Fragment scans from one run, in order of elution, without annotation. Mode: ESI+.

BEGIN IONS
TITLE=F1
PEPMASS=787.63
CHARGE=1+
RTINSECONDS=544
277.180 9
231.174 5
217.122 5
205.122 5
203.106 11
199.112 5
166.094 13
165.091 100
137.060 22
69.070 4
END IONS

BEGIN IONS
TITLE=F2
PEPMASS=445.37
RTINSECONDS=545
203.107 42
179.070 54
165.091 100
139.075 61
137.060 47
95.086 41
83.086 71
71.086 55
69.070 85
57.071 67
END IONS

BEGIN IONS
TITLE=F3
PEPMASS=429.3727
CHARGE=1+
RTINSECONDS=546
205.122 11
191.107 13
177.091 11
166.094 14
165.091 100
164.083 10
163.112 10
149.096 11
71.086 13
57.071 15
END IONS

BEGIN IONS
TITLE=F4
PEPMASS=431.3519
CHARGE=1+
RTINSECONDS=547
207.102 15
193.086 15
167.070 100
165.091 18
165.055 15
151.075 35
85.102 15
71.086 25
69.071 11
57.071 32
END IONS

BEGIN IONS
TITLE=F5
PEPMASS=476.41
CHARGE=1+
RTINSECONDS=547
193.086 23
167.070 100
151.075 17
141.055 14
109.101 19
95.086 18
85.065 18
81.071 17
71.086 20
57.071 23
END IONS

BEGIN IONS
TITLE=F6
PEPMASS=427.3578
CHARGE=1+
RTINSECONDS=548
205.122 12
191.107 10
177.091 9
165.091 100
149.096 12
97.102 8
83.086 13
81.070 8
69.071 19
57.071 11
END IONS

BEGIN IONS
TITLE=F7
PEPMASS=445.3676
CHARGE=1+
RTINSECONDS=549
165.091 55
139.075 100
107.086 30
97.101 46
95.086 52
83.086 70
81.070 58
71.086 44
69.070 92
57.071 56
END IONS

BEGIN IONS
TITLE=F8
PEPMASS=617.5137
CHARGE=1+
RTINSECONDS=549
135.117 58
121.101 56
109.101 55
107.086 43
95.086 100
93.070 54
83.086 44
81.070 95
69.070 50
67.055 65
END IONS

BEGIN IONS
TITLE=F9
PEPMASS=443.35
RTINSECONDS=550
165.091 100
139.075 36
137.059 43
109.101 50
97.101 40
95.086 68
83.086 46
81.070 56
69.070 81
57.071 43
END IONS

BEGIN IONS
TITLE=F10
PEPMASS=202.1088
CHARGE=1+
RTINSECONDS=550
202.110 14
179.093 7
162.087 5
161.082 100
134.072 4
120.056 17
93.045 7
79.030 5
END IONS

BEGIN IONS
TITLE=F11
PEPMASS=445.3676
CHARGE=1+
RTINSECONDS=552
203.107 44
165.091 81
151.076 53
139.076 77
97.102 44
83.086 70
81.070 49
71.086 46
69.071 100
57.071 75
END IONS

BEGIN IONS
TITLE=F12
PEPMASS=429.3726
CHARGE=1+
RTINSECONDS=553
205.122 14
191.106 15
177.091 13
166.094 9
165.091 100
163.112 16
149.096 10
85.102 8
71.086 13
57.071 17
END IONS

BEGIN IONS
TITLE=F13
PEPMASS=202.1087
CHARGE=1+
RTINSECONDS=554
202.109 13
179.093 7
162.086 6
161.082 100
120.056 15
93.045 6
79.030 4
END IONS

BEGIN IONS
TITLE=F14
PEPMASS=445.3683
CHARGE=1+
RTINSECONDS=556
165.091 49
139.075 100
97.102 49
95.086 53
83.086 72
81.070 43
71.086 48
69.070 87
57.071 64
55.055 30
END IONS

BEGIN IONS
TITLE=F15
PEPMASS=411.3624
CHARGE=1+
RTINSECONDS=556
411.363 100
157.101 11
151.075 14
135.117 10
109.102 11
107.050 11
95.086 18
81.070 72
71.086 10
57.071 9
END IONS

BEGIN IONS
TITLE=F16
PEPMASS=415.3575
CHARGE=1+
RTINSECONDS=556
205.122 6
191.107 20
177.091 19
163.075 8
151.075 100
150.068 11
149.096 13
85.102 7
71.086 14
57.071 15
END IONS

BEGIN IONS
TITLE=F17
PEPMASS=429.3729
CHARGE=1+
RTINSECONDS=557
205.123 13
191.107 13
177.091 14
166.094 8
165.091 100
163.112 17
149.096 11
85.102 8
71.086 14
57.071 18
END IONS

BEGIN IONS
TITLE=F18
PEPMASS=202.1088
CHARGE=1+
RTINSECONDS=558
202.109 13
179.093 6
162.087 5
161.082 100
120.056 15
93.045 4
79.030 4
END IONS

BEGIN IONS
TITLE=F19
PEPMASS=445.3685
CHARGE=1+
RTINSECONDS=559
165.091 79
139.075 72
137.060 64
95.086 56
83.086 81
81.070 50
71.086 64
69.070 100
63.958 62
57.071 83
END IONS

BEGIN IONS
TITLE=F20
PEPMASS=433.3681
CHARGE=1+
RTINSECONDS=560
168.074 19
167.071 100
151.076 32
111.117 15
97.102 35
85.102 17
83.086 37
71.086 33
69.071 49
57.071 41
END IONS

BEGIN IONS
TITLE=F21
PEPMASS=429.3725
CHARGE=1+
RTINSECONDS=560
205.122 14
191.106 14
177.091 14
165.091 100
163.111 18
149.096 12
95.086 8
85.102 10
71.086 17
57.071 19
END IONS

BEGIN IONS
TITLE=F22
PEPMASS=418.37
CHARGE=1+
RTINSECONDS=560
418.372 11
192.110 28
191.106 33
178.094 6
177.091 5
153.080 11
152.079 54
151.075 100
150.067 72
57.071 7
END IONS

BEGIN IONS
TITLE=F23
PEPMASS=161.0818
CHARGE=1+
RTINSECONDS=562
161.082 100
134.071 20
121.064 56
120.056 69
119.060 7
105.070 8
93.045 31
80.037 13
79.029 24
68.050 14
END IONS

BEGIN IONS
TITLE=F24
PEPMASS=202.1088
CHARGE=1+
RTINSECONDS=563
202.109 12
179.093 8
162.088 5
161.082 100
120.056 15
93.045 7
79.030 5
END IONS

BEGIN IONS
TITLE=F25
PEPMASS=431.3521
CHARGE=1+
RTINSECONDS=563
207.102 14
167.071 100
165.091 19
151.076 26
97.102 13
85.102 14
83.086 18
71.086 26
69.071 24
57.071 37
END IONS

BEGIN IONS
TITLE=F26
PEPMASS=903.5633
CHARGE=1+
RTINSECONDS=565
566.248 16
565.245 65
547.234 20
539.261 17
538.257 100
537.250 87
521.255 37
504.248 16
503.244 67
493.262 14
END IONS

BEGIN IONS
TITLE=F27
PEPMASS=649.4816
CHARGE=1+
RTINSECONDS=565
649.480 93
469.364 16
468.358 100
257.115 10
243.099 5
204.112 75
200.080 4
185.058 10
147.042 9
END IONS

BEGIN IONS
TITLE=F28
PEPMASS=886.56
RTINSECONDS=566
609.271 12
591.260 33
559.234 53
549.250 25
547.234 10
531.239 100
521.260 11
515.245 31
503.244 35
485.234 21
END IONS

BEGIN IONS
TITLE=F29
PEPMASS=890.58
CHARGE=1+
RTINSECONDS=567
593.266 31
561.240 52
560.236 50
533.245 95
532.242 100
531.239 33
517.250 31
516.247 36
505.251 30
504.247 36
END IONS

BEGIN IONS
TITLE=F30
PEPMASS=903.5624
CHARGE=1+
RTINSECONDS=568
566.249 17
565.245 65
547.234 23
539.261 18
538.257 100
537.250 84
521.256 37
504.248 15
503.245 60
493.262 15
END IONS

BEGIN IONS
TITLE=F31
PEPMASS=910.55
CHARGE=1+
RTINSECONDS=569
588.267 5
587.263 8
582.220 20
581.216 33
556.240 7
555.237 13
539.232 6
538.230 51
537.227 100
511.247 8
END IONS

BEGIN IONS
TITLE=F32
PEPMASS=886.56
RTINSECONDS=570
609.271 13
591.261 34
559.234 54
549.250 25
547.234 11
531.240 100
521.260 11
515.245 33
503.245 36
485.234 22
END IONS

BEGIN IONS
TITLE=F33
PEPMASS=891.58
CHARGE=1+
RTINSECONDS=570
562.244 40
561.240 52
560.237 31
534.249 71
533.246 100
532.243 64
517.250 39
516.246 30
505.251 35
504.247 31
END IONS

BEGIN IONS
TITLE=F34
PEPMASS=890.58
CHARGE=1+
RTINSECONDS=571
593.267 35
561.241 56
560.238 50
550.253 31
533.246 96
532.243 100
531.240 36
517.251 31
516.248 39
504.248 38
END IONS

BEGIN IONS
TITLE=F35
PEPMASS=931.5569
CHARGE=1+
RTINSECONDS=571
635.250 24
607.255 45
575.229 38
548.238 28
547.234 100
537.251 21
531.240 23
519.240 21
503.246 46
501.231 24
END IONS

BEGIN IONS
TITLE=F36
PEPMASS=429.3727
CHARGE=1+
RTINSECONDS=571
205.122 15
191.107 13
177.091 14
166.094 7
165.091 100
163.112 18
149.096 11
85.102 8
71.086 17
57.071 19
END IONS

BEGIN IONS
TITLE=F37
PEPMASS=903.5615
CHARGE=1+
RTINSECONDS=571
607.255 20
566.249 26
565.245 89
547.235 30
539.261 22
538.257 100
537.251 74
521.256 41
504.250 21
503.245 82
END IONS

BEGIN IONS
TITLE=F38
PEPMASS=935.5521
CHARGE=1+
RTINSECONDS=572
623.249 45
565.246 100
551.229 26
537.219 25
519.241 69
503.252 34
501.234 27
493.224 30
492.213 27
491.205 46
END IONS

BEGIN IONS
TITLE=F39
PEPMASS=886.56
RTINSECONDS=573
609.272 13
591.261 33
559.235 53
549.251 26
548.241 12
547.235 17
531.240 100
515.245 32
503.245 40
485.235 22
END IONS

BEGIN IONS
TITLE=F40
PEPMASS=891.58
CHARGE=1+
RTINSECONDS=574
593.268 34
562.244 40
561.241 51
560.239 30
551.258 31
534.250 68
533.247 100
532.244 70
517.251 34
505.252 33
END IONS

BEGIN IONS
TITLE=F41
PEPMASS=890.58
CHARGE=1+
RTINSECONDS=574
593.268 34
561.241 55
560.238 48
533.247 91
532.244 100
531.241 38
517.252 32
516.249 35
505.252 32
504.249 36
END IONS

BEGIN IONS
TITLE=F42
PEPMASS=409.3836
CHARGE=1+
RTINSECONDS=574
149.133 20
137.133 88
135.117 26
123.117 27
121.102 25
109.102 41
107.086 21
95.086 100
81.071 69
69.071 15
END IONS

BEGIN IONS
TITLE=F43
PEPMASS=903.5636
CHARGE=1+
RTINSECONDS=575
607.257 28
566.250 36
565.246 100
547.236 42
538.259 93
537.253 86
521.258 31
519.241 35
503.248 77
492.209 24
END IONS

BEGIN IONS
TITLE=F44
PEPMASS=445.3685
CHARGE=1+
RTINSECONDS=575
151.076 54
139.076 63
137.060 85
97.102 57
95.086 40
85.102 38
83.086 71
71.086 66
69.071 93
57.071 100
END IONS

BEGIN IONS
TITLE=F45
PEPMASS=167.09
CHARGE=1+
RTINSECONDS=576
149.060 6
138.100 11
125.083 100
124.087 6
END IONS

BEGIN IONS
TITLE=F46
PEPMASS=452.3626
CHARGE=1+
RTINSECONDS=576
452.362 100
403.955 4
375.696 4
371.836 4
314.677 4
187.038 36
186.065 65
END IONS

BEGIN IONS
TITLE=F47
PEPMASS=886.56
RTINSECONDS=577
609.272 13
591.261 35
559.235 53
549.251 25
547.235 13
531.240 100
521.261 12
515.245 32
503.245 37
485.235 22
END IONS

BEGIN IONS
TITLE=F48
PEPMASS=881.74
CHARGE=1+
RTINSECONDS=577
453.368 18
452.363 100
187.037 6
186.065 19
END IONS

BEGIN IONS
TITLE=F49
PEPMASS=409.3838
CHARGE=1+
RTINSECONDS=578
149.133 20
147.117 15
137.133 94
135.117 17
123.117 28
121.101 23
109.102 38
107.086 18
95.086 100
81.071 63
END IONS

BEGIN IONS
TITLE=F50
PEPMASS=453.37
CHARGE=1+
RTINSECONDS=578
453.370 25
336.804 5
318.793 15
308.808 6
188.041 4
187.070 5
187.037 100
186.065 34
END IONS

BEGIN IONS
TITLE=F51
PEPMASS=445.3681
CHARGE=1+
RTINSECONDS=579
151.076 52
139.076 96
137.060 87
97.102 57
95.086 50
83.086 67
81.071 42
71.086 65
69.071 100
57.071 94
END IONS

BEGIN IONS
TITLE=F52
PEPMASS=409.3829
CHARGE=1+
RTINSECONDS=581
149.132 20
137.132 87
135.116 24
123.117 29
121.101 24
109.101 44
107.086 19
95.086 100
81.070 65
69.070 15
END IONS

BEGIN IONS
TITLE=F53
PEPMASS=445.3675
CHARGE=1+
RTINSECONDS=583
165.091 47
139.075 91
137.060 73
97.102 59
95.086 49
83.086 82
81.070 47
71.086 60
69.070 100
57.071 95
END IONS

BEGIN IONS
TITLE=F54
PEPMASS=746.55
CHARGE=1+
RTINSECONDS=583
319.184 8
318.180 67
259.167 7
147.042 100
134.034 7
63.917 4
END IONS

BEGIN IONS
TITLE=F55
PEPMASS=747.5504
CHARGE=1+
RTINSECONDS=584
747.550 28
319.184 15
318.180 71
259.166 7
148.045 8
147.041 100
134.034 6
END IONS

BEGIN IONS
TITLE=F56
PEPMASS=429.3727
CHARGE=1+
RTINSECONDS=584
205.122 13
191.106 13
177.091 13
165.091 100
164.083 8
163.112 15
149.096 10
85.102 7
71.086 13
57.071 18
END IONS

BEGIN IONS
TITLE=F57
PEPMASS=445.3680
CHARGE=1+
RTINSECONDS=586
165.091 29
139.075 100
107.086 29
97.102 41
95.086 42
83.086 55
81.070 51
71.086 40
69.071 79
57.071 52
END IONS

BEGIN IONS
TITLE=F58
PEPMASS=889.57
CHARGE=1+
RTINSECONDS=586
592.264 36
560.238 52
559.234 30
550.253 27
533.246 29
532.243 100
531.240 57
516.248 39
504.248 32
486.241 23
END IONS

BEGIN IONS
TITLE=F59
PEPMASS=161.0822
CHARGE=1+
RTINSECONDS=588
161.082 100
138.066 8
134.071 22
121.064 62
120.056 75
105.070 8
93.045 25
80.037 17
79.030 21
68.050 18
END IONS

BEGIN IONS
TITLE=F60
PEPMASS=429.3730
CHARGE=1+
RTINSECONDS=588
205.122 14
191.107 12
177.091 14
165.091 100
164.083 9
163.112 16
149.096 11
85.102 7
71.086 14
57.071 18
END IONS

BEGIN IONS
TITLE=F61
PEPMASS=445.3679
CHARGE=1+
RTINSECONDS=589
165.091 30
139.075 100
109.101 31
97.101 41
95.086 43
83.086 61
81.070 51
71.086 44
69.070 77
57.071 60
END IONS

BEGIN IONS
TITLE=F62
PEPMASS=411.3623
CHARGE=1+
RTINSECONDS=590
411.362 27
109.065 39
97.101 13
97.065 45
95.086 12
83.086 100
81.070 29
69.070 36
57.071 16
55.055 24
END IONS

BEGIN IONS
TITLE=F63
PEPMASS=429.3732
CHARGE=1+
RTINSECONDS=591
205.122 13
191.106 11
177.091 12
165.091 100
164.083 11
163.112 13
149.096 10
85.102 6
71.086 12
57.071 16
END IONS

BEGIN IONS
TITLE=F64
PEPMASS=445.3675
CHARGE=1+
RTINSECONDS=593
165.091 39
139.075 97
137.059 42
97.102 56
95.086 53
83.086 71
81.070 48
71.086 56
69.070 100
57.071 84
END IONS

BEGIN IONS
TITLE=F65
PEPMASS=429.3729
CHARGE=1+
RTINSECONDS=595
205.122 13
191.106 14
177.091 13
165.091 100
164.083 8
163.111 16
149.096 11
85.102 7
71.086 14
57.071 18
END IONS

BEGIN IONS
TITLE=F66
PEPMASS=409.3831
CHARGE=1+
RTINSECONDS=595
149.132 23
137.132 78
135.117 21
123.117 30
121.101 27
109.101 46
107.086 20
95.086 100
81.070 66
69.070 24
END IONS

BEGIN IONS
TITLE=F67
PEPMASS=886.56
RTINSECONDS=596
609.270 79
591.260 64
559.234 59
549.250 87
548.240 29
531.239 100
521.259 36
515.244 33
503.244 84
475.211 28
END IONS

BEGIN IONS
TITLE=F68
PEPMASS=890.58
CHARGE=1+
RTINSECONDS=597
611.277 79
610.274 77
593.268 69
561.240 57
551.258 100
550.253 99
533.246 88
532.242 93
505.252 74
504.248 88
END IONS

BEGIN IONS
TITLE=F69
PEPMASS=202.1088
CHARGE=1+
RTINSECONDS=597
202.109 10
179.092 5
161.082 100
121.064 5
120.056 15
93.045 6
79.029 4
END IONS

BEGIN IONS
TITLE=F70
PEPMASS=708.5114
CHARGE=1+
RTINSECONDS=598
552.333 4
551.329 15
496.270 30
495.267 100
440.208 14
439.204 46
383.142 11
57.071 6
END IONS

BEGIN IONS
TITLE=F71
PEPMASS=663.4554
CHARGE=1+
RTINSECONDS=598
663.459 4
496.269 16
495.266 96
440.207 12
439.204 100
384.143 4
383.141 45
327.078 10
57.071 13
END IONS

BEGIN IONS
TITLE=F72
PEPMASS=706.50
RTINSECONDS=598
551.328 12
496.270 17
495.266 100
440.208 7
439.203 52
383.141 11
57.071 5
END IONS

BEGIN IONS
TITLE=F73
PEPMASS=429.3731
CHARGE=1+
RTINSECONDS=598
205.122 12
191.107 12
177.091 12
165.091 100
164.083 10
163.112 16
149.096 10
85.102 7
71.086 12
57.071 19
END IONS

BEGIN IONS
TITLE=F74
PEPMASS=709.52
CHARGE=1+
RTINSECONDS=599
552.333 8
551.330 12
497.273 8
496.270 50
495.267 100
440.207 23
439.204 53
383.142 14
57.071 6
END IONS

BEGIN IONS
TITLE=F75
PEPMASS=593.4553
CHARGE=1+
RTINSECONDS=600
593.455 100
534.259 9
533.256 26
505.228 1
492.255 1
487.247 2
461.229 3
460.223 5
447.219 1
327.157 4
END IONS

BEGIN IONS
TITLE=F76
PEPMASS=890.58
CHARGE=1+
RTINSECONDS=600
611.278 80
610.274 81
593.268 60
560.238 54
551.258 97
550.253 100
533.246 88
532.243 89
505.252 65
504.249 79
END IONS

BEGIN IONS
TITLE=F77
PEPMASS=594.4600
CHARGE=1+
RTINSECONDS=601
594.457 100
535.260 3
534.259 15
533.252 1
462.235 2
461.228 2
460.224 1
328.160 2
327.156 5
END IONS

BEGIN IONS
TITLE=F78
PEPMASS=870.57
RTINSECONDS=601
593.277 95
592.269 36
533.256 100
532.246 5
531.240 7
519.240 9
492.254 4
460.225 8
459.218 17
END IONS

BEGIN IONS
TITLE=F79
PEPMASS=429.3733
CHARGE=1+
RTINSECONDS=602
205.122 15
191.107 14
177.091 11
165.091 100
164.084 7
163.112 16
149.096 10
85.102 8
71.086 15
57.071 18
END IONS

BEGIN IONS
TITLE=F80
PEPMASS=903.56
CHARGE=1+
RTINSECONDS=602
566.249 47
565.245 100
547.234 46
537.254 54
520.245 42
519.240 89
503.250 47
501.232 30
492.209 40
491.202 49
END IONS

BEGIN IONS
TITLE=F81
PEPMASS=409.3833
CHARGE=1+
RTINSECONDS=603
149.133 29
137.133 60
135.117 30
123.117 34
121.101 37
109.102 68
107.086 24
95.086 100
81.070 49
69.070 19
END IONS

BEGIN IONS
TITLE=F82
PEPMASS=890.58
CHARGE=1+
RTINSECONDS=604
611.277 85
610.274 73
593.267 57
561.241 54
551.257 100
550.253 96
533.246 86
532.243 87
505.252 70
504.248 81
END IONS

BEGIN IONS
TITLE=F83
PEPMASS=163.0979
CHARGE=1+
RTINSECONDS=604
163.098 93
136.087 61
122.072 100
107.086 11
97.077 8
95.061 11
81.045 51
80.037 9
63.898 9
54.035 82
END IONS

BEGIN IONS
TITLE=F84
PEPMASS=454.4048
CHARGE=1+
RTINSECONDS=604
454.405 100
97.102 6
83.086 47
81.070 10
71.086 3
70.066 4
69.071 14
60.045 14
57.071 6
55.055 8
END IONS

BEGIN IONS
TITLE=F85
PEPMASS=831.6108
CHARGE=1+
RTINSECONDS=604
831.612 100
565.316 4
536.421 4
452.362 4
319.184 6
318.180 60
317.173 7
259.167 4
147.042 55
134.034 4
END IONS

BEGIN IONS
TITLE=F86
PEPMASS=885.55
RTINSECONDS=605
607.256 36
579.261 26
549.250 23
548.241 18
547.235 100
534.226 10
521.260 14
503.245 82
501.230 20
475.210 12
END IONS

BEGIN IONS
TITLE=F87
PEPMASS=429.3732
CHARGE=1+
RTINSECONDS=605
205.122 13
191.107 12
177.091 13
165.091 100
164.083 8
163.112 16
149.096 11
95.086 7
71.086 14
57.071 19
END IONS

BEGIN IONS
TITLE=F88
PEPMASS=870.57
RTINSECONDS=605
593.276 96
592.268 35
533.255 100
532.246 5
531.240 7
519.239 9
492.253 4
460.224 7
459.218 17
END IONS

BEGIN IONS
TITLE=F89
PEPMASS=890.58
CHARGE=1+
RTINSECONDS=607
611.276 88
610.273 76
593.266 62
560.237 54
551.257 99
550.252 100
533.245 88
532.242 91
505.251 65
504.247 85
END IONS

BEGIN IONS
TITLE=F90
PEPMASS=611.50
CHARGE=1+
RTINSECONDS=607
217.122 13
203.106 5
181.122 9
166.094 23
165.091 100
111.044 8
END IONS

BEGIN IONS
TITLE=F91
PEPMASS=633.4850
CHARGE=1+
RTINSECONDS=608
633.485 100
452.360 5
451.353 8
367.188 18
205.115 11
204.112 83
147.042 14
END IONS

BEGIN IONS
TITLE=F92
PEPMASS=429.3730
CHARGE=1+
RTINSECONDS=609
205.122 13
191.107 11
177.091 12
165.091 100
164.083 9
163.112 14
149.096 10
85.102 7
71.086 13
57.071 18
END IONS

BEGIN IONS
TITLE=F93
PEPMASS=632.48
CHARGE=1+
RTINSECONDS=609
451.354 16
367.187 12
365.172 6
205.116 5
204.112 100
147.042 19
END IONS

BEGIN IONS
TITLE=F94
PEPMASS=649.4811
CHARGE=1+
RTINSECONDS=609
649.479 92
631.468 17
605.490 15
469.359 16
468.357 89
453.335 17
450.346 16
383.183 51
204.112 100
147.042 17
END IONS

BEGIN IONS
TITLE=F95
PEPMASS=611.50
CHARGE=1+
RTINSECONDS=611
217.122 17
203.107 5
181.122 9
166.094 23
165.091 100
111.044 8
71.086 5
END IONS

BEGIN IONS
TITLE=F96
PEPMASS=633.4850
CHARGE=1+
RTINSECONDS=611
633.485 100
452.359 5
451.356 7
367.188 17
205.115 10
204.112 77
147.041 14
81.070 5
END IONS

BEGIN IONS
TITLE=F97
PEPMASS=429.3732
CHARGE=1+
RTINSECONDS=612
205.122 12
191.106 12
177.091 12
165.091 100
164.083 10
163.112 14
149.096 9
85.102 7
71.086 14
57.071 16
END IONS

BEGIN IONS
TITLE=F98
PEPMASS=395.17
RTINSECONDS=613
312.119 6
311.117 52
182.154 17
98.097 100
95.086 4
81.070 5
END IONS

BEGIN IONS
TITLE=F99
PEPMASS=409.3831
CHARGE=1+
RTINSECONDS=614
149.132 25
137.132 70
135.117 29
123.117 38
121.101 33
109.101 77
107.086 21
95.086 100
81.070 58
69.070 24
END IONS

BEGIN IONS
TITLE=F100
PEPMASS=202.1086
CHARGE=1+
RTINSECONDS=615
202.109 14
179.092 6
162.087 5
161.082 100
134.071 4
121.063 4
120.056 15
93.045 5
79.029 6
END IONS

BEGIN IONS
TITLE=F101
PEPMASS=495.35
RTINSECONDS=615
381.799 18
363.791 14
337.804 15
336.803 100
326.816 14
325.810 22
318.792 93
317.207 19
308.808 24
226.893 15
END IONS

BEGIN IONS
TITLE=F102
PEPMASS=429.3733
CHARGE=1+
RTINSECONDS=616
205.122 13
191.106 13
177.091 13
165.091 100
164.083 10
163.111 15
149.096 9
95.086 7
71.086 13
57.071 17
END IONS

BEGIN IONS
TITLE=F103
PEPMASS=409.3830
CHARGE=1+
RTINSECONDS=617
231.211 21
149.132 29
137.132 71
135.117 27
123.117 37
121.101 30
109.101 58
107.086 20
95.086 100
81.070 54
END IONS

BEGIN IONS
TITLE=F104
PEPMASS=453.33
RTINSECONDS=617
453.332 17
336.803 91
326.818 18
325.811 24
318.792 100
308.807 64
285.816 28
226.894 22
208.882 19
187.037 38
END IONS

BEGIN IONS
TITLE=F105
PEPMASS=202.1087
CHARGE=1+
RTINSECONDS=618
202.109 14
179.092 7
162.087 6
161.082 100
134.071 4
120.056 15
93.045 7
END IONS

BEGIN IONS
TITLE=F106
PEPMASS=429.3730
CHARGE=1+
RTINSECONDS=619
205.122 15
191.106 14
177.091 13
165.091 100
164.083 8
163.111 15
149.096 10
85.102 8
71.086 15
57.071 18
END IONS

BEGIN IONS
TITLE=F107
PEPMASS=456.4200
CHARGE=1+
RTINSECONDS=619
456.420 100
147.116 4
135.117 4
109.101 3
107.086 4
95.086 5
93.070 7
81.070 23
60.045 14
57.071 4
END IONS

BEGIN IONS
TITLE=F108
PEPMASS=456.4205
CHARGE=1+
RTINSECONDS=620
456.420 100
147.117 5
109.101 5
107.086 6
95.086 8
93.070 7
81.070 31
71.086 5
70.066 7
60.045 20
END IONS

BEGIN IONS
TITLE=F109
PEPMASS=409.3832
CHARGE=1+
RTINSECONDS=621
231.211 24
149.132 29
137.132 68
135.117 28
123.117 37
121.101 37
109.101 57
107.086 25
95.086 100
81.070 59
END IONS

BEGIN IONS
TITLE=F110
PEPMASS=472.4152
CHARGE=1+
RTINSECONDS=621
472.415 100
455.408 23
454.404 100
395.366 14
159.117 16
147.117 11
109.101 10
95.086 16
81.070 27
58.029 22
END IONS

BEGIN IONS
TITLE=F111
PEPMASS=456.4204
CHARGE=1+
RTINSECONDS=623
456.420 100
438.410 4
109.101 4
107.086 4
95.086 5
93.070 5
81.070 19
70.066 6
63.957 4
60.045 13
END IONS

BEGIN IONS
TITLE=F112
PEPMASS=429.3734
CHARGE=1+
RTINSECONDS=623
205.122 14
191.106 12
177.091 11
165.091 100
164.083 8
163.112 15
149.096 11
85.102 7
71.086 14
57.071 17
END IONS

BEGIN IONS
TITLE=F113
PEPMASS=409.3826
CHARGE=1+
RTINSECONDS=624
149.132 27
137.132 61
135.117 19
123.117 27
121.101 29
109.101 47
107.086 22
95.086 100
81.070 50
69.070 19
END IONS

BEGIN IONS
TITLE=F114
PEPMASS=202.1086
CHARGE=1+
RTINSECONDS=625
202.109 11
179.092 6
162.086 5
161.082 100
145.101 5
120.056 16
93.045 5
79.029 5
END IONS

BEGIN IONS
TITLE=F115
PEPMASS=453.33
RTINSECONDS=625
336.802 100
326.819 21
325.810 29
318.792 100
308.807 69
291.805 20
285.815 29
226.893 26
208.882 23
187.036 35
END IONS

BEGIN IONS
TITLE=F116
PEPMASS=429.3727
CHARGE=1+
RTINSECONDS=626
205.122 12
191.106 14
177.091 13
165.091 100
164.083 9
163.112 16
149.096 8
85.102 8
71.086 14
57.071 18
END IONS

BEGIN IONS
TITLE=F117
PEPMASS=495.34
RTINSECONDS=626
381.800 21
337.804 16
336.803 97
325.810 29
319.795 14
318.792 100
317.208 22
308.807 21
291.805 14
285.815 16
END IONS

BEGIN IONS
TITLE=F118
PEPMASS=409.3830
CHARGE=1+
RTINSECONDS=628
149.132 27
137.132 73
135.117 31
123.117 33
121.101 36
109.101 58
107.086 32
95.086 100
81.070 62
69.070 25
END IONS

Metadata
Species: Euphorbiaceae
Instrument: Q-Exactive Plus
Preparation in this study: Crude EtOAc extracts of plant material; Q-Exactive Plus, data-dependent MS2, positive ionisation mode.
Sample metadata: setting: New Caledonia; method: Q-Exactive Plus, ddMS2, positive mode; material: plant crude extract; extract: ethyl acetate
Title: New Caledonian Euphorbiaceae part1
